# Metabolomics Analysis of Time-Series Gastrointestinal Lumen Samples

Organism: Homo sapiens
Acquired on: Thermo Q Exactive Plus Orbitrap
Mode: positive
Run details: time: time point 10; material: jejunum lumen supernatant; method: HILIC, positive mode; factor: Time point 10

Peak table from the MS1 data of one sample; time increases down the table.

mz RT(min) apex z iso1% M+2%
121.0651 1.04 8.9e5 - - -
384.3116 1.04 8.5e5 1 28 -
408.3091 1.04 7.2e5 1 24 -
373.1403 1.04 6.9e5 - - -
95.0857 1.04 6.8e5 - - -
163.1485 1.04 6.7e5 - - -
461.1122 1.04 6.6e5 - - -
315.0982 1.04 6.4e5 - - -
91.0544 1.04 6.1e5 - - -
107.0858 1.04 5.8e5 - - -
211.1699 1.04 5.7e5 - - -
233.0119 1.04 5.6e5 - - -
353.2692 1.04 5.1e5 - - -
643.2414 1.04 5.1e5 1 43 -
95.0493 1.04 4.8e5 - - -
170.1543 1.04 4.6e5 - - -
181.1592 1.04 4.3e5 - - -
81.0700 1.04 4.2e5 - - -
242.1756 1.04 4.1e5 - - -
193.1592 1.04 3.7e5 - - -
214.1805 1.04 3.7e5 - - -
107.0705 1.04 3.6e5 - - -
368.3166 1.04 3.6e5 - - -
264.2540 1.05 2.1e6 - - -
299.1395 1.05 2.0e6 1 22 -
342.1014 1.05 7.1e5 - - -
428.3381 1.05 6.9e5 - - -
611.2152 1.05 5.4e5 1 41 -
356.2801 1.05 4.9e5 - - -
200.1650 1.05 4.2e5 - - -
249.2064 1.05 3.6e5 - - -
442.3535 1.06 1.9e6 1 29 -
397.2957 1.06 1.4e6 1 25 -
354.3374 1.06 9.5e5 1 28 -
308.2802 1.06 5.9e5 - - -
198.1493 1.06 5.0e5 - - -
65.0286 1.06 4.8e5 - - -
271.1546 1.06 4.5e5 - - -
345.1453 1.06 4.4e5 - - -
109.1014 1.06 3.9e5 - - -
288.2540 1.06 3.8e5 - - -
583.2559 1.06 3.4e5 - - -
202.1443 1.06 3.4e5 - - -
167.1070 1.06 3.1e5 - - -
340.2489 1.07 1.7e6 1 23 -
297.1241 1.07 1.5e6 1 23 -
305.2119 1.07 1.1e6 1 19 -
239.1283 1.07 9.8e5 - - -
611.2876 1.07 7.2e5 1 42 -
191.1798 1.07 7.1e5 - - -
163.0756 1.07 6.2e5 - - -
323.2223 1.07 5.3e5 - - -
172.1336 1.07 4.9e5 - - -
170.1179 1.07 4.8e5 - - -
400.3065 1.07 4.6e5 - - -
306.1916 1.07 4.5e5 - - -
256.2639 1.07 4.4e5 - - -
357.1452 1.07 4.3e5 - - -
472.3642 1.07 3.9e5 - - -
299.2587 1.07 3.6e5 - - -
135.1171 1.07 3.5e5 - - -
357.3005 1.07 3.5e5 - - -
358.1325 1.07 3.4e5 - - -
352.3217 1.07 3.4e5 - - -
396.1119 1.07 3.3e5 - - -
188.1285 1.07 3.0e5 - - -
219.1958 1.07 3.0e5 - - -
216.1601 1.07 2.9e5 - - -
424.1511 1.07 2.7e6 1 25 -
297.2430 1.07 2.3e6 1 19 -
332.2802 1.07 1.7e6 1 17 -
368.2802 1.07 8.6e5 - - -
279.2326 1.07 5.6e5 - - -
486.3798 1.07 4.9e5 - - -
217.1073 1.07 3.4e5 - - -
375.3219 1.07 3.2e5 - - -
360.3116 1.07 2.8e5 - - -
295.2274 1.08 1.9e6 1 21 -
325.2380 1.08 1.4e6 1 18 -
376.3065 1.08 6.8e5 - - -
340.2852 1.08 5.9e5 - - -
342.3010 1.08 5.6e5 - - -
677.2466 1.08 5.0e5 - - -
469.2090 1.08 4.8e5 1 22 -
561.2360 1.08 4.6e5 1 52 -
235.1545 1.08 4.2e5 - - -
277.2167 1.08 4.1e5 - - -
307.2274 1.08 3.4e5 - - -
101.0599 1.08 2.9e5 - - -
274.1443 1.09 2.3e6 1 15 -
136.0219 1.09 1.1e6 - - -
293.2116 1.09 6.2e5 1 20 -
311.2223 1.09 3.4e5 - - -
347.1245 1.09 3.2e5 - - -
328.2490 1.09 2.9e5 - - -
74.0965 1.10 2.1e6 - - -
333.1452 1.10 1.9e6 1 22 -
200.2013 1.10 1.6e6 - - -
422.3746 1.10 9.2e5 1 22 -
227.0917 1.10 5.6e5 - - -
273.1238 1.10 4.3e5 - - -
217.1625 1.10 3.3e5 - - -
214.1472 1.11 5.6e5 1 6 -
259.1182 1.11 4.8e5 - - -
304.1760 1.11 4.8e5 - - -
442.1175 1.11 4.5e5 - - -
256.2276 1.11 3.3e5 - - -
224.1860 1.11 2.3e6 1 13 -
73.0649 1.11 1.1e6 - - -
257.2228 1.11 8.6e5 - - -
123.1000 1.11 8.4e5 - - -
252.2174 1.11 7.3e5 - - -
456.1772 1.11 6.2e5 1 31 -
180.1022 1.11 5.8e5 - - -
124.0872 1.11 4.4e5 - - -
335.1608 1.11 4.4e5 1 12 -
82.7805 1.11 4.0e5 - - -
307.1294 1.11 3.2e5 - - -
172.1699 1.12 1.6e6 - - -
546.4011 1.12 1.0e6 1 36 5
149.0600 1.12 7.0e5 - - -
180.1598 1.12 5.3e5 - - -
222.0952 1.12 4.7e5 - - -
211.0971 1.12 4.2e5 - - -
214.0304 1.12 4.0e5 - - -
138.0552 1.12 4.0e5 - - -
243.2071 1.12 3.2e5 - - -
378.2029 1.12 3.1e5 - - -
205.0976 1.13 6.1e5 - - -
645.2556 1.13 3.8e5 1 47 -
220.0973 1.13 3.1e5 - - -
273.2542 1.14 2.4e6 1 15 -
211.1699 1.14 3.3e5 - - -
661.2517 1.15 1.5e6 1 36 7
88.1122 1.15 8.7e5 - - -
593.2768 1.15 6.0e5 1 34 -
311.1860 1.15 4.9e5 - - -
590.4273 1.15 3.6e5 - - -
329.1136 1.15 2.9e5 - - -
214.1804 1.15 2.0e6 1 13 -
432.2389 1.15 1.5e6 1 28 -
404.2076 1.15 1.1e6 1 35 -
387.1810 1.15 8.4e5 - - -
259.2387 1.15 6.7e5 - - -
102.0915 1.15 4.5e5 - - -
149.1175 1.15 4.4e5 - - -
356.2438 1.15 4.2e5 - - -
224.0922 1.15 4.0e5 - - -
184.1701 1.15 3.5e5 - - -
183.1020 1.16 6.8e5 - - -
246.1705 1.16 4.8e5 - - -
287.1396 1.16 3.6e5 - - -
218.1392 1.16 3.1e5 - - -
363.1557 1.17 1.6e6 1 21 -
330.2645 1.17 7.1e5 1 16 -
358.2959 1.17 4.3e5 1 27 -
200.1649 1.18 1.2e6 1 10 5
372.3480 1.18 6.1e5 1 20 -
336.2386 1.18 5.8e5 - - -
245.2229 1.18 3.7e5 - - -
201.1602 1.19 7.0e5 1 8 -
255.1132 1.19 4.5e5 1 16 -
251.1858 1.19 2.2e6 1 17 -
412.1432 1.19 3.2e5 - - -
364.1069 1.19 2.9e5 - - -
340.0857 1.20 6.3e5 - - -
485.1925 1.20 4.1e5 1 31 -
92.0371 1.20 3.3e5 - - -
392.0654 1.20 3.1e5 - - -
314.1756 1.20 2.8e5 - - -
394.1326 1.21 8.2e5 1 21 -
259.0753 1.21 4.7e5 - - -
329.1503 1.21 4.5e5 1 24 -
188.1284 1.21 4.0e5 - - -
214.1444 1.21 3.8e5 - - -
74.0966 1.22 2.1e6 - - -
347.1609 1.22 2.1e6 1 21 -
367.0125 1.22 1.7e6 1 12 -
229.1440 1.22 1.4e6 1 11 -
152.1284 1.22 9.2e5 - - -
287.0557 1.22 5.5e5 - - -
89.0599 1.22 5.2e5 - - -
73.0649 1.22 5.0e5 - - -
196.1188 1.22 4.6e5 - - -
179.0917 1.22 3.8e5 - - -
117.0912 1.22 3.7e5 - - -
392.2186 1.22 3.3e5 - - -
214.0293 1.22 2.9e5 - - -
264.1814 1.22 6.1e5 1 15 -
203.0820 1.22 4.6e5 - - -
292.2123 1.22 4.5e5 - - -
77.0388 1.23 1.4e6 1 6 -
217.1914 1.23 1.3e6 1 17 6
109.1014 1.23 9.9e5 1 5 -
186.1493 1.23 7.2e5 1 13 -
214.0327 1.23 6.2e5 - - -
155.1069 1.23 6.1e5 - - -
240.1446 1.23 3.9e5 - - -
285.1605 1.23 3.8e5 - - -
318.1912 1.23 2.9e5 - - -
317.1867 1.24 6.6e5 - - -
94.0653 1.25 1.3e6 1 7 -
119.1422 1.25 6.3e5 - - -
342.0980 1.25 6.0e5 1 16 -
387.1559 1.25 3.0e5 - - -
80.0496 1.26 8.2e5 - - -
244.0280 1.26 4.7e5 - - -
589.3025 1.26 4.3e5 - - -
588.2950 1.26 3.1e5 - - -
347.1246 1.26 1.3e6 1 16 -
368.1171 1.27 1.6e6 1 17 -
158.1179 1.27 1.5e6 1 7 -
288.1602 1.27 7.7e5 1 17 -
95.0857 1.27 7.2e5 1 9 -
103.0060 1.27 4.5e5 - - -
203.1760 1.27 2.9e5 - - -
193.1440 1.28 2.2e6 1 9 -
345.1818 1.28 9.5e5 1 26 -
238.2019 1.28 6.6e5 - - -
210.1706 1.28 6.3e5 - - -
590.3104 1.28 4.0e5 - - -
74.0966 1.29 2.0e6 - - -
591.3182 1.29 5.7e5 1 40 26
514.1386 1.29 4.6e5 - - -
269.1292 1.29 4.2e5 1 20 -
218.1182 1.29 3.8e5 - - -
216.1961 1.30 9.8e5 - - -
88.1122 1.30 8.0e5 - - -
252.0544 1.30 5.3e5 - - -
207.1421 1.30 3.9e5 - - -
124.0396 1.30 3.9e5 - - -
451.1029 1.31 6.4e5 1 25 -
165.1125 1.31 4.2e5 - - -
434.0761 1.31 1.6e6 1 22 -
102.1280 1.31 1.3e6 - - -
214.1457 1.31 5.6e5 1 11 -
209.1389 1.32 3.9e5 - - -
329.1326 1.33 1.6e6 1 19 69
417.0494 1.33 8.9e5 1 17 -
123.1000 1.33 7.9e5 - - -
404.1746 1.33 7.7e5 1 17 -
205.0977 1.33 7.5e5 1 14 -
574.3420 1.33 3.6e5 - - -
123.1171 1.33 3.4e5 - - -
74.0966 1.34 2.2e6 - - -
347.1610 1.34 1.2e6 1 21 -
272.2228 1.34 8.1e5 - - -
418.1900 1.34 6.3e5 1 20 -
315.1169 1.34 6.2e5 1 22 -
254.2121 1.34 3.1e5 - - -
141.0007 1.35 2.5e6 - - -
271.1118 1.35 2.0e6 1 12 -
77.0388 1.35 1.6e6 1 9 -
597.2721 1.35 1.1e6 1 41 9
88.1123 1.35 8.6e5 - - -
208.0432 1.35 3.1e5 - - -
354.1191 1.36 1.6e6 - - -
337.0926 1.36 8.9e5 1 23 -
163.0393 1.36 6.0e5 - - -
345.1818 1.36 4.6e5 - - -
313.1553 1.36 3.7e5 1 25 -
84.0445 1.36 3.9e5 - - -
209.0928 1.36 3.8e5 - - -
714.5682 1.37 1.2e6 1 48 -
144.1022 1.37 9.4e5 1 9 -
88.1122 1.37 8.8e5 - - -
731.5947 1.37 4.8e5 1 47 -
446.3274 1.37 4.1e5 1 17 -
258.2072 1.37 3.2e5 - - -
414.3009 1.37 3.0e5 - - -
334.2232 1.37 2.8e5 - - -
110.0603 1.38 2.7e6 1 6 -
168.0659 1.38 1.4e6 - - -
342.1920 1.38 4.6e5 - - -
293.0809 1.38 3.5e5 - - -
386.0549 1.38 3.1e5 - - -
102.1279 1.39 1.3e6 1 8 -
207.0592 1.39 5.7e5 1 12 -
214.1482 1.40 5.3e5 1 7 -
162.0553 1.41 1.8e6 1 12 -
242.0124 1.41 7.7e5 - - -
374.1276 1.41 7.3e5 1 18 -
214.0348 1.41 5.5e5 - - -
337.0923 1.41 4.9e5 1 21 -
180.1751 1.41 2.9e5 - - -
102.1279 1.42 1.2e6 - - -
331.1295 1.42 5.8e5 1 19 -
603.3189 1.42 3.6e5 1 31 -
134.0637 1.42 3.5e5 - - -
198.0589 1.43 9.8e5 - - -
428.1019 1.43 9.4e5 1 17 -
422.0761 1.43 9.2e5 1 17 -
508.0589 1.43 9.0e5 1 20 11
663.2313 1.43 6.7e5 1 34 -
525.0855 1.43 6.5e5 1 23 14
631.2414 1.43 5.1e5 1 37 -
679.2621 1.43 3.6e5 1 40 -
322.1674 1.43 1.2e6 - - -
370.0964 1.43 1.0e6 1 21 -
294.1359 1.43 8.6e5 - - -
290.1394 1.43 6.7e5 1 26 -
372.1121 1.43 3.7e5 - - -
405.0494 1.43 3.2e5 - - -
347.1246 1.43 2.9e5 - - -
88.1123 1.44 7.9e5 - - -
607.3505 1.44 4.7e5 1 22 -
318.1343 1.44 3.0e5 - - -
242.9963 1.44 2.9e5 - - -
92.0371 1.45 3.8e5 - - -
448.0917 1.45 2.9e5 - - -
438.3587 1.46 8.7e5 1 26 -
212.1652 1.47 2.6e6 1 12 -
74.0966 1.47 2.0e6 - - -
275.2336 1.47 1.2e6 1 17 -
451.1028 1.47 4.9e5 - - -
286.0388 1.47 3.1e5 - - -
412.2451 1.47 1.4e6 - - -
457.3029 1.47 5.1e5 - - -
266.1028 1.47 3.2e5 - - -
124.0760 1.48 3.4e5 - - -
214.0359 1.48 3.2e5 - - -
563.2665 1.49 5.3e5 - - -
353.1351 1.49 6.0e5 - - -
412.1073 1.49 4.4e5 - - -
336.1084 1.49 4.0e5 - - -
321.1451 1.49 4.0e5 - - -
319.1295 1.50 1.8e6 1 17 4
110.0603 1.50 1.7e6 - - -
277.0860 1.50 1.4e6 - - -
266.0811 1.50 1.3e6 1 11 -
180.0658 1.50 1.0e6 - - -
163.0392 1.50 1.0e6 - - -
260.0229 1.50 9.8e5 - - -
449.0758 1.50 8.0e5 - - -
369.1188 1.50 6.4e5 - - -
273.0546 1.50 5.8e5 - - -
254.0099 1.50 5.2e5 - - -
169.0975 1.50 5.1e5 - - -
302.1031 1.50 4.0e5 - - -
347.1610 1.51 2.7e6 1 18 -
216.1599 1.51 2.4e6 - - -
348.2753 1.51 1.1e6 - - -
285.1241 1.51 8.0e5 - - -
253.1341 1.51 6.7e5 - - -
227.0918 1.51 6.5e5 - - -
593.3351 1.51 6.2e5 - - -
448.0917 1.51 5.9e5 - - -
525.3799 1.51 5.4e5 - - -
245.1027 1.51 5.3e5 - - -
507.3691 1.51 5.1e5 - - -
221.1539 1.51 4.9e5 - - -
195.1383 1.51 4.9e5 - - -
510.3436 1.51 4.7e5 - - -
213.0766 1.51 4.3e5 - - -
493.3173 1.51 3.7e5 - - -
295.2276 1.51 3.5e5 - - -
213.1489 1.51 3.4e5 - - -
609.3654 1.51 3.0e5 - - -
361.1401 1.51 2.8e5 - - -
331.1295 1.52 1.9e6 1 14 -
497.3485 1.52 1.3e6 1 39 -
598.2798 1.52 1.2e6 - - -
202.1443 1.52 9.8e5 - - -
479.3380 1.52 9.1e5 1 32 -
313.1552 1.52 8.0e5 1 30 -
495.3327 1.52 7.8e5 1 23 -
539.2662 1.52 6.7e5 - - -
595.3505 1.52 6.4e5 - - -
223.1697 1.52 6.3e5 - - -
499.3646 1.52 5.5e5 - - -
271.1450 1.52 5.4e5 - - -
169.0863 1.52 5.4e5 - - -
315.1345 1.52 5.0e5 1 27 -
469.3172 1.52 4.7e5 - - -
477.3222 1.52 4.6e5 1 22 -
523.3641 1.52 4.6e5 1 40 -
647.2359 1.52 4.2e5 - - -
481.3537 1.52 4.0e5 - - -
514.3752 1.52 3.9e5 1 36 -
631.2413 1.52 3.9e5 - - -
239.1647 1.52 3.9e5 - - -
237.1490 1.52 3.8e5 - - -
467.2998 1.52 3.5e5 - - -
512.3596 1.52 3.5e5 1 27 -
542.4064 1.52 3.5e5 - - -
505.3532 1.52 3.4e5 - - -
540.3906 1.52 3.2e5 1 44 -
91.0544 1.52 3.1e5 - - -
241.1801 1.52 3.1e5 - - -
219.1387 1.52 3.1e5 - - -
441.2860 1.52 3.1e5 - - -
255.1599 1.52 3.1e5 - - -
521.3483 1.52 3.1e5 - - -
195.1136 1.52 3.0e5 - - -
471.3323 1.52 2.9e5 - - -
284.1163 1.52 2.9e5 - - -
349.1401 1.53 1.2e6 1 19 -
160.1336 1.53 5.8e5 - - -
443.3015 1.53 5.5e5 - - -
210.1122 1.53 3.7e5 - - -
